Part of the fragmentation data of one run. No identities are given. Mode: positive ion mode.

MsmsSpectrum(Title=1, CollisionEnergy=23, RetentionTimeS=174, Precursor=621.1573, peakList={149.0232: 2.2, 193.0496: 6.9, 202.0780: 1.6, 237.0751: 1.5, 577.1339: 12.1, 621.1598: 100.0})

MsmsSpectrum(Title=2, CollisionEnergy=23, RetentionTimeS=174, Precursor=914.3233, peakList={102.1277: 100.0, 119.9935: 4.1, 122.8451: 3.9, 202.0781: 15.1, 203.0822: 4.1, 270.8899: 3.6, 278.8911: 5.0, 599.1172: 19.5, 600.1191: 6.9, 843.1453: 3.8})

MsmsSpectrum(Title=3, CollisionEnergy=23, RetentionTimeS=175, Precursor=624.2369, peakList={69.0881: 18.2, 202.0773: 100.0, 239.0944: 30.6, 240.9225: 23.2, 288.0852: 19.8, 295.1032: 29.9, 580.1418: 21.9})

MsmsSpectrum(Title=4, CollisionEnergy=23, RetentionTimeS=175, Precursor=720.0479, peakList={80.9479: 6.5, 102.1280: 6.5, 127.9483: 5.1, 142.9385: 13.0, 202.0779: 27.3, 599.1162: 14.4, 600.1185: 100.0, 657.4227: 7.3})

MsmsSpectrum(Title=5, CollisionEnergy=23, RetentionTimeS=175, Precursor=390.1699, peakList={58.0620: 20.9, 79.8811: 21.0, 110.9150: 21.1, 131.0858: 24.7, 202.0782: 100.0, 218.7787: 23.5, 268.0964: 76.5})

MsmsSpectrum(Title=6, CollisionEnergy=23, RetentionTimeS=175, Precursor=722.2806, peakList={202.0780: 92.2, 216.0257: 13.9, 282.0358: 13.5, 288.1508: 15.4, 289.2592: 17.6, 599.1096: 17.4, 600.1201: 100.0})

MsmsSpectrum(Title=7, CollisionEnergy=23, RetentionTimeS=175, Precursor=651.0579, peakList={108.0939: 3.1, 139.1838: 2.9, 146.1721: 3.0, 202.0773: 15.2, 203.0816: 2.6, 239.0943: 3.3, 272.2704: 2.7, 325.8015: 2.9, 426.0997: 3.0, 451.7003: 3.3, 651.0570: 100.0})

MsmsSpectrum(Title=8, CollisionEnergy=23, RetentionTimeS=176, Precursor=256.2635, peakList={202.0781: 1.7, 256.2634: 100.0})

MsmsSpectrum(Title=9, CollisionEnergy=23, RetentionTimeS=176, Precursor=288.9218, peakList={53.9027: 17.3, 68.0678: 19.0, 180.0318: 17.0, 202.0776: 100.0, 212.7698: 19.5, 220.9341: 37.9, 250.9984: 18.2})

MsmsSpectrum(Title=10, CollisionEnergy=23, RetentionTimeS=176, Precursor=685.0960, peakList={73.0468: 6.0, 91.0574: 5.7, 107.9669: 35.3, 108.9841: 7.7, 109.9710: 3.8, 128.1291: 3.7, 202.0781: 16.1, 221.0844: 11.3, 222.0848: 3.7, 225.0427: 9.7, 226.0430: 4.9, 239.0948: 17.8, 240.0959: 5.0, 264.7886: 4.7, 296.1039: 5.0, 299.0610: 6.8, 300.0641: 5.6, 341.0187: 7.9, 342.0201: 6.9, 354.7560: 4.0, 355.0699: 43.5, 356.0704: 42.3, 359.0281: 30.2, 360.0288: 28.9, 429.0882: 63.2, 430.0894: 100.0, 490.0556: 4.8, 600.1190: 33.4})

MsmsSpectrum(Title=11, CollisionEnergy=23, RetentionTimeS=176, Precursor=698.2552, peakList={202.0780: 100.0, 219.8029: 32.2, 229.8380: 26.7, 239.0946: 72.6, 284.8980: 26.6, 295.1031: 80.1, 299.0598: 33.5, 303.3604: 29.0, 342.7921: 27.9, 369.1221: 67.7, 476.5196: 31.0, 592.3530: 29.1, 616.1945: 25.5})

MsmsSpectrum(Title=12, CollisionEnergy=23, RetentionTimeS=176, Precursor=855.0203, peakList={171.1620: 20.6, 189.1872: 18.2, 202.0674: 23.4, 202.0777: 100.0, 278.8929: 89.6, 379.4151: 20.6, 483.2172: 19.3, 506.7652: 19.3, 552.5582: 24.8, 599.1169: 58.3, 845.8256: 21.7})

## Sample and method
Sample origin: Homo sapiens
Mass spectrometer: Thermo Orbitrap Exploris 240
Study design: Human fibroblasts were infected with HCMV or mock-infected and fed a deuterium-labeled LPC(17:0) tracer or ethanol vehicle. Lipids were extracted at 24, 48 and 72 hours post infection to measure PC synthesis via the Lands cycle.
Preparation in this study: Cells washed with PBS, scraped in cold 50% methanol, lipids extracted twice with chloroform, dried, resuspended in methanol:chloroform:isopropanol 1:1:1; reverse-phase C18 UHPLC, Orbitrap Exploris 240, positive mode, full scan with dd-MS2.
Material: cultured fibroblast cells
Treatment: HCMV infection (TB40/E-GFP)
Time: 48 hours post infection
Strain: HFF-hTERT fibroblasts
Data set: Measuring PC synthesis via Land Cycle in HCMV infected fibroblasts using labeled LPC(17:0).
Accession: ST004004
